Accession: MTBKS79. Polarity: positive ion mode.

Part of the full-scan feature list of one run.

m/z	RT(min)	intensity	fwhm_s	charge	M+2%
382.039	47.00	8.7e3	19	-	-
597.488	47.03	5.8e4	473	-	-
189.019	47.03	1.1e4	39	-	-
726.328	47.03	9.3e3	30	-	-
756.555	47.07	4.5e4	125	-	-
709.467	47.07	3.3e4	19	1	-
188.019	47.07	2.8e4	24	-	-
1165.154	47.07	1.6e4	62	-	-
425.266	47.07	1.4e4	15	-	-
715.455	47.10	2.8e4	119	-	-
376.021	47.10	1.5e4	17	-	-
707.493	47.10	1.4e4	114	-	-
1415.935	47.10	1.1e4	26	1	-
559.364	47.10	9.2e3	30	-	-
1115.848	47.13	1.2e4	15	-	-
826.543	47.13	8.8e3	22	-	-
711.528	47.16	8.7e3	13	-	-
308.000	47.19	3.0e4	15	-	-
728.511	47.19	1.9e4	78	-	-
309.997	47.22	2.5e4	28	-	-
189.018	47.22	1.7e4	43	-	-
463.130	47.22	1.6e4	28	-	-
1164.652	47.22	1.4e4	28	-	-
1417.953	47.22	1.3e4	44	-	-
724.508	47.22	1.2e4	84	-	-
664.491	47.22	9.8e3	11	-	-
554.176	47.25	5.0e4	321	-	-
726.539	47.25	9.5e3	15	-	-
378.018	47.28	1.3e4	7	-	-
726.492	47.28	1.2e4	28	-	-
480.157	47.28	1.1e4	39	-	-
725.465	47.28	1.1e4	7	-	-
1120.656	47.28	8.9e3	32	-	-
1124.537	47.28	8.9e3	20	-	-
327.271	47.31	2.5e4	41	-	-
709.496	47.31	2.4e4	17	1	-
377.032	47.34	1.6e4	54	-	-
1082.498	47.34	1.3e4	69	-	-
1038.793	47.34	1.2e4	28	-	-
249.206	47.34	1.1e4	28	-	-
